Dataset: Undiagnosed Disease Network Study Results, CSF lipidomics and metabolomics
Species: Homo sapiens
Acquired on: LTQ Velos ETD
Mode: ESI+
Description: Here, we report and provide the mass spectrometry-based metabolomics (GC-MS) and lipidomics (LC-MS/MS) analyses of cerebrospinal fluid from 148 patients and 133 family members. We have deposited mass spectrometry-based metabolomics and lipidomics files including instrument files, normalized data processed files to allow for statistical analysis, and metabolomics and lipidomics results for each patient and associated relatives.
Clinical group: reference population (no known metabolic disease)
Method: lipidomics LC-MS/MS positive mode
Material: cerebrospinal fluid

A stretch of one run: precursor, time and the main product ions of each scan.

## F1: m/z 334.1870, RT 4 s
97.132:23 99.131:24 101.124:38 109.125:17 111.086:13 113.071:27 115.149:20 131.104:10 141.133:15 149.105:25 157.155:14 167.131:21 169.150:23 171.207:24 257.244:12 299.199:22 316.243:33 317.149:100

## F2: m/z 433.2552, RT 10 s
275.187:12 289.086:17 293.342:10 313.190:13 320.888:38 322.939:28 329.049:19 335.152:12 345.150:28 371.051:13 373.171:42 374.230:11 375.067:25 389.138:20 398.243:10 405.245:15 415.143:100 416.189:99

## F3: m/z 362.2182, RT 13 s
99.047:10 101.139:5 109.116:4 111.070:4 113.133:9 157.107:7 276.985:4 285.176:7 301.196:4 302.168:6 303.118:6 304.124:3 305.111:5 317.157:5 320.174:5 327.227:15 344.274:22 345.180:100

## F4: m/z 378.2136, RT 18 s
97.133:23 99.090:35 109.121:14 111.132:20 113.091:26 115.052:44 137.123:14 139.126:16 141.146:12 157.145:64 246.253:12 248.190:31 293.214:14 318.229:23 334.066:22 342.999:73 360.271:100 361.197:83

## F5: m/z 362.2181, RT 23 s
97.135:16 99.095:14 101.113:7 111.080:7 113.077:10 123.126:6 141.076:7 157.103:17 181.048:5 232.185:5 277.073:6 295.288:5 299.194:7 302.089:11 303.231:11 317.279:7 326.907:27 345.177:100

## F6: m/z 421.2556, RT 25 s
123.049:7 179.039:8 194.950:7 235.057:6 267.069:10 307.182:9 319.185:8 321.385:10 333.202:26 339.179:7 359.270:9 361.148:38 363.134:24 375.410:7 377.072:11 385.218:10 403.194:100 404.221:28

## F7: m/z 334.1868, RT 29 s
97.061:46 99.072:26 101.140:35 109.140:19 110.998:16 113.055:23 115.020:29 123.115:16 149.056:19 157.139:19 167.141:27 169.085:29 171.170:47 204.066:17 257.171:16 299.143:25 316.186:32 317.174:100

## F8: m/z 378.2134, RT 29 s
97.065:60 99.044:100 109.946:30 142.102:29 163.187:33 188.077:34 208.863:30 251.260:32 327.938:32 360.113:53 360.218:31

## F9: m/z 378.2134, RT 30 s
97.098:15 99.091:28 101.029:17 111.089:20 113.013:32 115.118:12 123.072:24 137.109:13 141.056:28 191.165:13 248.205:15 290.147:16 292.992:19 297.073:12 318.210:27 343.234:24 360.172:80 361.043:100

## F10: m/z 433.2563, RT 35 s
210.999:20 275.237:22 289.143:13 313.204:12 319.170:13 320.876:33 323.004:47 329.248:10 345.276:22 349.120:12 351.119:10 371.140:14 373.048:44 375.219:21 389.222:11 397.239:19 415.178:100 416.240:91

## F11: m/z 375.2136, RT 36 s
197.216:9 255.122:8 271.136:12 273.247:10 284.334:9 287.347:7 291.046:14 313.221:13 315.078:29 318.246:9 319.191:40 329.196:19 330.963:32 339.203:14 340.244:18 347.164:9 357.169:100 358.276:72

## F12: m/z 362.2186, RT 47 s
97.041:9 99.093:14 101.024:7 109.027:5 111.147:7 113.148:10 115.078:6 157.052:12 181.119:7 274.983:7 285.128:9 286.989:5 299.141:11 302.153:9 303.065:5 327.053:24 344.216:22 345.152:100

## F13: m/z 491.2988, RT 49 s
271.043:10 361.321:16 365.270:11 371.129:20 391.305:16 403.221:26 406.076:15 409.121:11 417.204:17 429.227:13 431.179:45 433.265:36 443.236:11 447.123:29 455.209:13 456.306:16 473.256:100 474.252:46

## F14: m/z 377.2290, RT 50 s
137.075:5 233.167:7 247.149:7 275.104:10 289.198:11 292.018:6 303.082:6 315.048:9 317.128:33 319.099:17 331.310:6 333.093:10 335.286:8 341.226:12 342.337:6 349.417:9 359.193:100 360.137:26

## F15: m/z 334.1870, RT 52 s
97.009:48 99.063:25 101.033:37 109.043:14 111.082:16 113.033:22 115.129:35 131.042:14 141.075:17 149.020:30 157.154:22 167.113:15 169.137:30 171.030:42 299.075:27 316.093:26 317.138:100 334.187:37

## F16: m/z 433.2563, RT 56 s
121.065:6 127.158:7 211.017:9 275.092:10 320.893:15 322.922:25 329.081:10 335.096:9 345.155:11 357.116:6 359.199:7 373.154:29 374.801:21 389.276:13 391.241:13 397.167:10 415.241:100 416.267:58

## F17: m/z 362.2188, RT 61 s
97.125:7 101.110:7 109.121:4 113.120:9 123.035:8 127.154:4 131.124:4 141.109:5 143.166:4 157.098:17 181.178:5 232.188:6 285.223:7 302.296:7 303.180:6 327.174:24 344.239:26 345.144:100

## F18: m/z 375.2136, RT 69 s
137.074:9 270.283:8 271.109:10 275.129:10 277.051:10 287.249:13 291.113:7 298.276:8 315.157:31 317.084:14 319.145:22 329.307:9 331.227:19 339.215:28 340.224:15 347.416:12 357.167:100 358.109:64

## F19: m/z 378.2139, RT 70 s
91.951:27 97.065:81 99.044:100 113.059:38 115.076:55 124.125:29 132.987:30 134.936:30 142.100:34 181.924:31 279.148:26 354.241:35 355.138:31

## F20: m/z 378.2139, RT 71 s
97.049:12 99.068:11 109.137:7 111.135:11 113.113:11 115.131:12 155.132:9 157.150:10 167.056:7 248.179:10 315.122:7 318.263:13 319.004:9 337.189:7 343.291:16 360.355:56 361.229:24 378.217:100

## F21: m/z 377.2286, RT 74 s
183.185:7 275.247:8 279.143:6 289.258:11 295.194:7 297.187:6 299.248:7 315.343:7 317.117:42 319.200:21 321.005:7 331.311:13 333.120:18 335.261:8 341.212:10 342.192:9 359.214:100 360.257:21

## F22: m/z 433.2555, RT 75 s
183.143:9 275.134:12 289.191:10 320.995:29 322.960:39 345.258:18 348.032:9 350.998:10 356.181:12 358.992:11 371.125:12 373.204:31 375.098:25 389.240:23 397.283:16 398.242:12 415.225:100 416.205:81

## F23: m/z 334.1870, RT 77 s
97.033:35 99.070:22 101.139:42 109.101:27 111.145:18 113.058:32 115.100:22 123.165:13 131.103:15 141.184:13 149.063:23 157.024:13 167.116:26 169.160:19 171.139:33 299.181:31 316.239:36 317.103:100

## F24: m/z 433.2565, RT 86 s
123.165:8 126.993:17 197.122:9 275.242:12 289.147:14 319.111:11 320.984:40 323.011:33 345.153:29 351.131:8 357.162:10 371.277:14 372.975:56 375.058:24 389.166:13 397.317:8 415.259:95 416.221:100

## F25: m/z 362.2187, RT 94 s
99.112:7 101.096:4 111.147:7 113.136:7 115.136:4 123.085:4 157.113:14 232.138:6 255.141:5 277.017:4 285.183:7 299.161:8 302.212:7 303.137:7 305.173:5 327.162:16 344.323:27 345.205:100

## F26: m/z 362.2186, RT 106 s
97.121:10 98.988:16 101.099:6 111.115:7 113.152:12 115.074:6 123.084:8 156.943:12 181.188:5 285.209:9 302.093:13 303.047:8 318.216:5 326.966:21 344.168:21 345.123:100 346.014:5 362.215:23

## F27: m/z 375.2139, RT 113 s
217.192:8 219.268:9 251.049:7 264.972:7 291.005:13 297.268:9 298.237:9 315.053:23 317.051:19 319.156:12 329.222:18 330.941:18 333.138:16 339.293:18 340.266:9 347.121:9 357.193:100 358.275:66

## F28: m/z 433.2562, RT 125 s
141.067:9 275.207:13 289.208:14 301.102:14 307.263:12 320.814:44 322.862:25 325.394:9 335.053:24 337.255:10 373.027:33 375.142:11 389.028:18 397.224:15 403.328:13 413.468:10 415.194:100 416.167:92

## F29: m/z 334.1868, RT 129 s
97.004:5 99.121:3 101.058:5 109.126:4 111.118:3 113.128:4 115.067:6 141.088:3 149.127:5 157.007:4 169.122:5 171.050:6 299.055:3 310.857:11 316.262:5 317.176:14 325.266:100 326.256:5

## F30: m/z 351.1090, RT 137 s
163.190:16 171.189:38 172.202:12 210.223:39 211.162:21 219.143:13 250.300:13 277.295:9 291.132:27 293.089:48 304.329:12 305.362:11 308.257:25 315.312:16 331.342:39 332.413:54 333.299:100 334.153:12

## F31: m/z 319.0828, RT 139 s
98.036:24 110.065:100 124.077:33 157.889:27 164.100:31 188.993:25 193.102:22 245.854:27 269.168:24 312.844:25

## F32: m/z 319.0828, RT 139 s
133.137:20 164.162:13 221.169:37 221.843:19 241.128:23 243.125:11 243.941:14 259.128:11 260.153:12 272.186:17 273.237:36 277.189:14 283.241:11 287.217:12 300.197:22 301.182:100 302.221:64 310.298:9

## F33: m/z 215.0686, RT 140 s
71.071:6 83.071:20 97.004:10 101.068:24 119.047:100 137.079:3 165.007:11 183.073:3 185.081:3 197.054:6

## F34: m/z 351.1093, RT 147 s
163.117:40 164.123:31 171.120:100 191.090:37 192.096:98 193.102:49 205.009:13 205.018:12 210.130:60 211.133:28 327.669:14 331.879:13

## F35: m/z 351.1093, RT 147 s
136.170:11 163.180:12 171.207:18 191.158:9 210.220:100 211.182:34 218.157:16 237.044:22 238.002:11 253.086:9 293.104:29 303.370:14 304.378:21 319.174:12 331.391:29 332.320:51 333.264:69 334.138:13

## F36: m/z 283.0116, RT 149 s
89.092:66 131.168:4 133.172:97 177.096:100 195.099:27 221.210:10 223.176:12 239.126:11 265.135:13 266.283:4

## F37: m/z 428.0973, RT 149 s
195.167:3 219.004:3 221.226:3 237.163:3 286.886:3 295.156:3 296.024:3 314.994:100 316.257:3 339.185:3 346.060:7 368.337:6 369.174:3 370.225:3 381.274:3 410.331:5 411.279:9 419.709:3

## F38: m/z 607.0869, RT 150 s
315.023:100 547.174:4 575.313:2 589.120:8 590.167:4 598.106:9

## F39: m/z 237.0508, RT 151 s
87.036:1 104.137:4 119.011:6 123.040:1 131.176:2 163.212:2 172.955:15 179.158:4 180.120:1 191.184:1 201.228:1 205.069:32 207.158:1 209.233:1 218.161:1 219.195:13 220.239:3 237.049:100

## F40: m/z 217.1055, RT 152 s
97.114:5 116.907:14 119.140:18 121.110:29 129.120:6 131.020:7 133.179:8 153.061:60 157.989:6 166.053:12 173.122:41 176.058:16 185.134:28 189.118:14 199.116:100

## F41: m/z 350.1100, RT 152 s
135.985:15 210.161:6 237.024:100 331.412:2 332.333:3

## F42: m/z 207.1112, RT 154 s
83.051:4 102.038:4 103.055:3 116.090:4 117.135:11 131.073:21 133.126:34 135.118:14 143.036:49 147.191:12 149.181:9 150.100:4 163.201:6 175.075:14 177.113:8 179.164:20 189.024:100 190.239:6

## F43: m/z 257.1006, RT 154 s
83.100:8 111.013:28 125.073:17 138.064:13 139.028:10 155.022:80 159.066:100 171.148:13 175.079:38 182.077:9 183.150:10 193.208:14 197.125:41 211.216:10 214.162:11 225.135:21 239.147:60 240.080:17

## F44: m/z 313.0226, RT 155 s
137.137:15 181.044:82 183.046:22 195.100:44 197.181:14 226.952:33 231.120:43 237.200:28 238.152:44 239.119:22 253.188:40 255.106:38 267.213:13 269.101:29 281.125:37 294.062:14 295.139:100 296.218:17

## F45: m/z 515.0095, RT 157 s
104.993:33 186.996:100 269.000:51

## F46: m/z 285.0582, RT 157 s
104.993:87 120.987:2 197.078:2 225.037:100 225.088:2

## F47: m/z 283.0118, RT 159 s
89.070:73 133.016:75 137.069:5 177.162:100 179.091:10 195.136:11 201.076:8 207.215:5 208.176:10 209.202:7 219.177:10 221.203:12 223.069:27 237.230:6 239.183:14 251.169:12 265.104:36 266.155:12

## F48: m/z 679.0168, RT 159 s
104.992:11 186.996:49 268.999:100

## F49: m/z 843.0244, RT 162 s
514.975:16 596.983:5 678.989:100 760.149:4 761.074:35

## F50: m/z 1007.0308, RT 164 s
679.003:6 761.023:4 842.177:11 843.063:100 924.995:25

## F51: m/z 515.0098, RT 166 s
104.992:33 186.996:100 268.999:48

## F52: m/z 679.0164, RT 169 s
104.992:11 128.954:5 186.996:47 269.000:100

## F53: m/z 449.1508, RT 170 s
260.993:4 337.025:39 393.088:100 449.148:12

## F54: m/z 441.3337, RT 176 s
102.108:23 123.130:2 140.109:19 184.155:52 258.192:11 301.252:12 302.206:13 309.199:2 341.257:100 353.253:3 380.294:6 381.281:3 383.285:2 423.258:6

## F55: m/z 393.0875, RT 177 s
318.273:2 333.181:4 335.083:2 336.986:100 375.186:8 376.196:2

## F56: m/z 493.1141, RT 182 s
391.159:37 433.331:43 435.223:30 437.232:18 457.312:18 461.327:21 474.264:29 475.258:100 484.031:22 484.976:16 487.007:22

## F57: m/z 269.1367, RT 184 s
123.101:18 155.113:8 165.078:9 169.040:18 181.103:19 183.169:8 193.049:15 195.180:9 197.073:12 209.079:31 211.145:16 213.151:7 223.168:14 227.171:15 233.161:20 237.134:18 241.205:14 251.159:100

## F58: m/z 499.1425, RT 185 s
189.032:15 198.993:13 213.009:18 245.095:22 331.087:5 387.017:30 387.151:2 443.080:100 499.143:12

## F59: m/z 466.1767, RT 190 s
381.185:2 406.290:2 410.144:2 430.173:2 447.462:4 448.547:16 449.219:100 450.080:2 457.199:6

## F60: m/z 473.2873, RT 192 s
184.221:4 302.171:6 333.116:16 341.108:4 373.161:100 374.209:6 385.216:5 399.229:3 409.193:3 413.106:7 415.166:4 417.096:9 426.193:17 437.393:3 441.217:4 455.192:16 456.280:7 464.539:4

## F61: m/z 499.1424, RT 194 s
189.032:23 198.993:19 213.009:5 245.095:32 387.017:32 443.080:100 499.142:8

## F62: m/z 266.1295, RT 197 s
129.112:24 138.121:6 167.183:17 176.097:56 177.193:6 194.251:9 195.192:7 202.165:8 206.163:21 207.111:11 210.075:7 220.160:11 224.199:18 230.210:9 234.231:8 247.299:9 248.178:100 249.113:22

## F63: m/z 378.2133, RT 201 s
97.096:17 99.101:18 111.074:18 113.136:18 115.093:15 123.013:13 265.208:12 266.278:15 301.012:13 315.069:19 317.135:17 318.224:19 320.280:11 332.273:10 346.353:25 355.122:11 360.160:100 361.215:81

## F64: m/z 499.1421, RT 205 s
189.032:26 198.993:20 245.095:34 361.236:2 387.017:33 443.080:100 499.143:9

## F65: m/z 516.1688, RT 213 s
378.273:3 442.210:2 453.061:3 456.037:4 457.159:7 458.255:4 463.479:5 464.090:3 471.430:4 473.298:6 480.313:5 481.235:8 498.152:11 499.225:100 505.225:3 507.267:4 507.929:7 510.951:19

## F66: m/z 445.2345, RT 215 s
271.238:3 357.262:2 385.031:4 387.256:4 389.106:3 427.273:26 428.246:100 429.172:8 436.848:2

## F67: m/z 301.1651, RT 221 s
127.167:4 187.130:4 213.114:12 215.105:5 227.219:7 231.228:5 240.257:9 241.222:13 243.187:6 245.191:6 255.140:16 257.175:4 259.104:23 265.107:10 269.133:3 273.176:18 283.171:100 284.248:3

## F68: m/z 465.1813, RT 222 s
331.101:4 377.060:3 387.138:64 387.772:2 408.332:5 409.103:51 433.119:100 433.747:2 465.179:8

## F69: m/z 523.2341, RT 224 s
293.295:5 351.259:5 379.154:4 435.251:8 443.650:17 449.191:5 451.283:10 458.860:32 463.166:43 465.201:100 477.242:4 479.322:5 487.235:7 504.817:15 505.487:23 506.285:21 514.262:12 514.942:10

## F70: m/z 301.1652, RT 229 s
163.200:2 179.197:2 193.118:2 203.168:3 213.183:3 227.150:3 231.135:2 239.292:2 241.253:9 243.207:2 245.199:5 255.107:8 257.243:3 259.190:8 265.162:3 283.192:47 284.142:4 301.167:100

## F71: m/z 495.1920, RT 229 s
127.016:8 165.032:3 179.048:9 181.027:26 195.043:31 209.058:6 227.048:5 245.095:2 257.059:3 283.110:15 313.121:47 339.173:2 369.184:83 383.067:6 415.179:5 439.130:100 495.191:73

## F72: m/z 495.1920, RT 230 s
369.182:13 439.110:100 439.841:3 495.194:40

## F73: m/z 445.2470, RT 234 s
110.847:3 148.111:3 209.121:3 253.979:3 271.207:6 303.799:3 313.162:4 315.180:5 316.185:9 331.210:3 359.031:4 397.102:4 398.228:3 410.125:6 428.135:100 445.251:13

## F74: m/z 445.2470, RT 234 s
255.205:3 271.154:4 315.169:3 341.194:2 385.049:9 387.185:5 389.115:2 399.381:2 401.319:4 409.241:3 413.205:4 427.176:56 428.257:100 429.107:13 436.716:2
